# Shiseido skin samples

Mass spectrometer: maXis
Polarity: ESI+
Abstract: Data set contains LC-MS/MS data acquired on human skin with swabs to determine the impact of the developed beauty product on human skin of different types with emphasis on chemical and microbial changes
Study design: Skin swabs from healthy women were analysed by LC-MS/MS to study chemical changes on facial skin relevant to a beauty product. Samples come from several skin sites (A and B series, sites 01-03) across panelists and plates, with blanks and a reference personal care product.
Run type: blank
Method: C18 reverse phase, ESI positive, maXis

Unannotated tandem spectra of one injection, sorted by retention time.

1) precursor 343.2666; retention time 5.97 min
81.069;10.6 | 95.018;14.5 | 97.099;8.8 | 109.102;9.0 | 117.035;7.9 | 129.038;9.6 | 131.052;10.9 | 133.044;11.5 | 159.084;9.3 | 171.081;8.2 | 186.106;9.0 | 191.181;7.6 | 245.161;7.7 | 300.209;11.1 | 309.258;8.3 | 320.170;10.6 | 323.238;16.4 | 325.256;56.4 | 326.260;13.7 | 327.268;35.2 | 341.250;39.0 | 343.268;100.0

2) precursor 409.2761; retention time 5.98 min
97.108;12.8 | 114.094;12.1 | 151.011;11.8 | 153.164;11.8 | 176.115;15.7 | 189.136;17.7 | 206.133;24.8 | 212.143;22.4 | 235.165;11.0 | 241.110;11.8 | 297.276;11.4 | 301.076;11.3 | 329.751;11.3 | 347.284;11.5 | 350.200;10.7 | 355.294;15.3 | 365.776;11.0 | 368.280;12.8 | 368.790;18.1 | 407.270;12.8 | 407.418;11.7 | 409.272;100.0

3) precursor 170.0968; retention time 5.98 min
95.086;90.2 | 125.133;79.4 | 127.968;37.3 | 127.984;45.1 | 128.133;41.2 | 135.033;76.5 | 151.028;100.0 | 153.068;87.3

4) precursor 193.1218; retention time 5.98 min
151.026;12.9 | 151.098;19.4 | 157.053;26.7 | 167.067;16.7 | 171.053;12.1 | 174.977;27.2 | 175.115;25.7 | 175.211;4.1 | 176.069;15.5 | 191.057;4.9 | 193.123;100.0

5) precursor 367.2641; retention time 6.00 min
84.080;3.4 | 93.069;3.6 | 99.041;3.3 | 129.052;3.9 | 171.018;9.2 | 193.089;3.1 | 223.115;7.3 | 231.094;3.9 | 237.081;3.4 | 239.108;2.9 | 240.131;3.1 | 243.087;3.0 | 307.210;27.3 | 308.216;9.1 | 309.217;3.5 | 318.158;3.4 | 324.208;4.0 | 330.298;5.7 | 337.228;4.6 | 340.094;3.0 | 365.180;3.4 | 367.264;100.0

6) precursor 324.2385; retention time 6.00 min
137.008;10.8 | 171.013;12.2 | 175.132;11.2 | 181.177;11.5 | 187.116;8.3 | 209.122;11.4 | 210.074;7.9 | 211.138;8.8 | 212.149;10.0 | 241.095;11.5 | 247.247;8.0 | 263.195;9.8 | 267.247;11.0 | 284.199;13.1 | 291.199;9.1 | 292.197;9.7 | 305.175;12.3 | 307.213;100.0 | 308.213;31.1 | 309.211;9.0 | 322.172;10.6 | 322.244;25.5

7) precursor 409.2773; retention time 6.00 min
111.116;20.4 | 157.074;22.3 | 172.104;30.6 | 206.127;51.5 | 219.073;27.4 | 221.149;32.5 | 240.175;18.7 | 254.304;22.6 | 295.222;18.5 | 297.241;35.5 | 310.219;24.5 | 313.285;23.6 | 336.260;25.5 | 343.675;21.9 | 353.292;18.3 | 359.279;19.4 | 362.146;27.9 | 368.284;33.6 | 369.277;19.4 | 407.284;22.3 | 407.324;22.1 | 409.274;100.0

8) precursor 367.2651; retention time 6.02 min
96.029;2.6 | 110.108;2.6 | 137.010;2.9 | 171.013;4.9 | 175.147;2.3 | 221.136;2.3 | 239.107;4.1 | 247.114;2.7 | 259.210;2.2 | 299.156;2.4 | 301.179;2.2 | 307.210;14.4 | 308.214;7.9 | 335.307;2.4 | 338.239;2.3 | 345.115;2.2 | 347.245;3.2 | 347.301;2.5 | 349.310;2.1 | 365.131;2.5 | 365.252;4.6 | 367.264;100.0

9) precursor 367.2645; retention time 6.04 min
107.085;2.5 | 136.121;2.9 | 206.117;2.2 | 224.133;3.4 | 239.112;6.6 | 240.123;3.6 | 245.100;2.3 | 263.208;2.3 | 290.204;2.2 | 299.240;5.6 | 307.213;13.8 | 308.213;8.8 | 309.212;7.6 | 322.245;3.1 | 328.032;3.0 | 330.285;2.9 | 332.184;2.1 | 343.179;2.7 | 349.247;2.7 | 351.203;2.9 | 365.246;8.4 | 367.263;100.0

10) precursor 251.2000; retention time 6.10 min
87.044;25.2 | 110.026;17.8 | 148.992;19.2 | 149.135;17.6 | 150.091;23.1 | 152.992;12.0 | 167.067;11.6 | 170.116;17.8 | 175.089;24.8 | 179.109;18.5 | 180.096;27.1 | 180.125;27.3 | 185.131;24.1 | 193.203;14.1 | 198.114;27.1 | 201.122;21.8 | 212.144;29.4 | 219.130;19.0 | 235.241;23.8 | 236.117;13.0 | 245.042;11.3 | 251.202;100.0

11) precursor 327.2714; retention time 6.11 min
77.006;4.3 | 95.018;9.1 | 100.104;1.9 | 109.035;1.5 | 113.027;5.7 | 114.092;2.8 | 122.013;1.6 | 133.090;1.6 | 147.097;1.8 | 155.086;2.3 | 204.143;2.6 | 212.146;1.9 | 243.095;1.7 | 251.276;2.5 | 253.288;1.8 | 269.289;1.7 | 284.190;2.6 | 285.148;2.1 | 308.219;2.9 | 311.275;3.0 | 325.243;2.2 | 327.273;100.0

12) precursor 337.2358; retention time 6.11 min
83.020;7.3 | 123.041;6.6 | 123.077;7.0 | 125.021;22.3 | 137.056;6.2 | 151.074;7.0 | 165.056;5.8 | 179.073;6.1 | 193.123;6.9 | 195.069;6.9 | 195.134;9.8 | 207.133;10.9 | 209.120;10.1 | 249.181;14.3 | 277.216;17.3 | 295.235;6.2 | 297.216;7.2 | 319.229;7.0 | 323.679;7.1 | 335.217;20.9 | 335.307;6.4 | 337.237;100.0

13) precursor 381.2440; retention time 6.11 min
83.062;2.7 | 93.031;3.2 | 97.104;2.4 | 100.975;2.6 | 114.090;3.3 | 213.042;2.9 | 221.111;2.3 | 305.156;2.7 | 319.018;2.0 | 329.312;2.1 | 339.263;2.3 | 341.036;2.5 | 341.296;2.0 | 346.273;2.2 | 359.274;2.1 | 361.195;2.6 | 368.284;4.5 | 368.791;3.8 | 369.263;2.2 | 379.228;4.0 | 379.263;6.4 | 381.244;100.0

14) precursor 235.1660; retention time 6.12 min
101.055;15.3 | 125.096;12.6 | 135.113;13.2 | 150.046;11.7 | 168.104;20.7 | 173.081;22.0 | 174.018;3.2 | 175.087;5.4 | 176.120;26.0 | 192.035;11.4 | 192.115;9.7 | 193.043;5.2 | 193.080;7.7 | 195.126;14.9 | 205.011;16.8 | 217.107;10.9 | 217.198;16.6 | 223.144;12.4 | 231.084;14.9 | 235.170;100.0

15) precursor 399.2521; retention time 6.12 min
101.073;34.4 | 129.072;30.6 | 154.093;34.4 | 201.058;30.0 | 224.113;33.2 | 227.117;31.2 | 233.143;35.6 | 289.155;30.9 | 296.293;98.8 | 338.335;32.3 | 346.213;31.2 | 352.203;30.6 | 360.277;30.0 | 365.297;45.1 | 367.147;32.6 | 372.302;31.8 | 379.316;82.8 | 381.248;58.7 | 397.236;76.3 | 397.276;60.0 | 397.324;80.4 | 399.257;100.0

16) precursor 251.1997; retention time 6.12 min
83.088;22.3 | 86.032;21.1 | 101.057;49.6 | 109.104;34.6 | 125.135;19.7 | 133.016;22.6 | 163.118;29.6 | 171.001;27.6 | 181.140;26.1 | 187.996;28.4 | 191.049;43.4 | 202.140;37.8 | 210.126;23.5 | 211.115;37.2 | 212.148;28.1 | 214.100;20.2 | 217.197;27.6 | 223.094;22.9 | 231.994;19.7 | 233.187;26.1 | 249.178;23.8 | 251.197;100.0

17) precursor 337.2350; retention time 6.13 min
93.079;11.4 | 101.060;17.6 | 125.019;11.8 | 137.058;9.7 | 151.070;9.6 | 161.014;11.4 | 165.086;22.7 | 173.098;10.0 | 177.014;10.0 | 195.103;20.0 | 202.062;10.7 | 207.100;18.1 | 209.115;21.8 | 221.104;9.6 | 234.951;11.4 | 249.185;10.1 | 278.220;10.3 | 278.287;10.1 | 309.229;12.4 | 335.225;55.1 | 335.306;20.1 | 337.238;100.0

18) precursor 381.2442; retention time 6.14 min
107.091;4.1 | 109.066;5.2 | 113.027;4.2 | 123.117;4.6 | 136.149;5.4 | 186.178;5.1 | 203.139;4.7 | 219.052;4.8 | 245.157;3.9 | 249.152;5.0 | 279.073;3.5 | 317.196;4.2 | 326.264;3.7 | 329.290;5.1 | 350.906;3.3 | 359.352;5.9 | 363.310;3.7 | 367.166;4.4 | 368.305;6.2 | 368.770;3.8 | 372.781;4.7 | 381.244;100.0

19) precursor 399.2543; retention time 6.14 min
125.022;20.7 | 157.030;26.0 | 199.070;18.3 | 213.099;18.8 | 215.064;20.3 | 229.007;17.5 | 229.079;38.0 | 249.047;21.9 | 256.117;23.9 | 293.182;17.3 | 296.296;21.3 | 337.232;20.9 | 340.246;23.0 | 359.283;29.9 | 375.179;18.3 | 379.313;100.0 | 380.314;40.3 | 381.230;16.8 | 381.245;16.6 | 397.236;43.7 | 397.328;84.2 | 399.259;80.4

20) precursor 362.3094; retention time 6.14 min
77.007;6.8 | 121.104;6.6 | 131.051;5.1 | 141.074;5.9 | 159.084;4.9 | 163.079;10.0 | 175.104;8.7 | 191.094;4.7 | 232.160;5.3 | 263.205;5.1 | 295.081;4.8 | 305.244;11.1 | 318.145;4.4 | 321.382;4.7 | 327.273;100.0 | 328.274;17.6 | 329.201;7.9 | 329.286;6.2 | 342.754;7.7 | 345.300;5.1 | 360.251;5.5 | 362.315;8.6

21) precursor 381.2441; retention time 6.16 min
141.107;3.8 | 181.192;3.0 | 193.093;2.4 | 207.132;3.9 | 210.127;3.4 | 211.203;3.6 | 229.089;3.9 | 240.116;3.0 | 245.154;4.2 | 255.123;2.7 | 265.072;3.1 | 293.085;3.3 | 301.120;2.6 | 323.141;2.9 | 333.744;2.5 | 335.187;2.9 | 338.112;3.4 | 359.289;5.6 | 359.797;2.5 | 362.120;2.6 | 363.235;2.4 | 381.244;100.0

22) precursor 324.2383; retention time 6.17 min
84.960;8.9 | 146.052;9.8 | 153.000;9.2 | 153.995;7.8 | 162.064;7.9 | 171.012;14.3 | 194.129;8.1 | 206.115;7.8 | 239.117;24.7 | 241.107;9.0 | 263.096;7.8 | 263.161;7.9 | 265.219;8.8 | 278.285;8.9 | 280.264;8.3 | 282.275;8.7 | 284.191;12.8 | 305.196;7.6 | 307.212;100.0 | 308.216;21.4 | 311.068;10.3 | 322.244;34.0

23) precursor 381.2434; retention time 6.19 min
109.100;3.9 | 164.153;3.8 | 178.053;3.0 | 179.105;2.4 | 185.028;2.6 | 253.146;3.2 | 259.011;5.2 | 266.207;3.1 | 282.966;2.4 | 295.229;2.9 | 317.245;2.8 | 322.726;2.9 | 329.222;3.3 | 335.155;2.7 | 337.205;2.6 | 357.221;2.9 | 363.263;3.7 | 365.215;3.2 | 369.289;3.9 | 379.252;3.1 | 379.278;6.6 | 381.245;100.0

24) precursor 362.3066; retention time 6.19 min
77.008;4.3 | 80.946;3.5 | 86.105;4.6 | 111.116;4.4 | 118.945;3.9 | 125.132;3.8 | 161.018;3.5 | 163.086;4.4 | 165.078;3.9 | 173.096;3.9 | 188.082;3.6 | 249.195;3.6 | 297.167;6.4 | 301.257;3.8 | 303.238;4.0 | 311.221;4.0 | 325.263;4.4 | 327.273;100.0 | 328.270;10.2 | 329.287;16.4 | 342.251;4.4 | 343.261;5.0

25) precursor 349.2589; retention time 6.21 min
137.004;5.8 | 143.093;8.6 | 155.022;6.1 | 171.014;18.8 | 173.013;6.8 | 205.113;6.8 | 206.072;5.7 | 223.119;16.8 | 239.116;31.1 | 240.115;11.8 | 289.195;6.1 | 292.275;6.7 | 307.214;100.0 | 308.215;14.4 | 308.265;6.3 | 309.204;10.7 | 327.211;5.9 | 329.276;10.5 | 330.292;10.0 | 339.221;6.2 | 342.252;6.6 | 347.253;20.8

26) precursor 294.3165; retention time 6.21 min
99.044;2.7 | 107.084;2.4 | 109.104;2.2 | 111.109;2.2 | 127.019;2.5 | 127.077;2.9 | 133.098;2.7 | 149.024;3.0 | 155.146;2.4 | 163.150;3.3 | 179.099;2.6 | 185.128;5.3 | 193.121;2.4 | 194.133;5.2 | 223.161;3.8 | 233.144;3.9 | 239.086;2.2 | 277.169;2.3 | 277.287;2.8 | 279.230;3.4 | 292.232;5.8 | 294.315;100.0

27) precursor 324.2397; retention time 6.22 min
95.097;9.0 | 115.076;8.4 | 121.009;5.8 | 125.026;6.7 | 165.053;6.3 | 167.063;6.1 | 168.104;8.4 | 171.010;14.4 | 185.131;6.1 | 223.115;12.3 | 235.026;6.4 | 266.265;6.1 | 279.237;5.8 | 284.196;6.0 | 294.199;7.3 | 305.237;6.1 | 306.229;9.2 | 307.214;100.0 | 307.259;7.1 | 308.217;17.1 | 308.311;7.4 | 322.246;37.6

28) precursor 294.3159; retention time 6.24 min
95.089;1.6 | 109.024;1.7 | 109.101;1.6 | 117.091;1.8 | 151.043;1.7 | 169.105;1.6 | 176.123;3.1 | 179.180;2.2 | 185.133;2.1 | 186.120;2.7 | 194.135;1.5 | 212.148;4.7 | 214.146;2.1 | 216.031;1.5 | 220.141;2.0 | 221.151;6.6 | 223.071;1.6 | 241.164;2.0 | 259.155;1.8 | 259.208;2.3 | 275.128;3.0 | 294.316;100.0

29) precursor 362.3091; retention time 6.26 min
93.033;3.7 | 95.018;5.6 | 110.105;4.6 | 111.115;4.2 | 150.982;3.8 | 151.144;4.1 | 163.142;3.8 | 229.005;3.9 | 253.313;4.1 | 255.131;4.3 | 271.201;3.7 | 287.232;6.2 | 305.242;4.1 | 309.266;4.0 | 311.286;6.1 | 318.238;4.6 | 326.321;4.4 | 327.273;100.0 | 328.273;25.4 | 328.325;3.7 | 329.292;13.8 | 340.757;4.7

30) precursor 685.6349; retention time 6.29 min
171.012;15.8 | 173.010;10.6 | 319.221;11.8 | 321.240;17.2 | 337.235;34.4 | 349.395;10.0 | 367.268;17.8 | 368.265;21.9 | 369.283;11.4 | 370.274;10.1 | 371.171;9.6 | 372.223;11.8 | 383.249;13.5 | 385.256;12.2 | 386.257;14.8 | 391.309;21.6 | 398.315;10.3 | 399.256;9.6 | 417.260;11.3 | 643.586;48.8 | 683.415;12.3 | 685.639;100.0
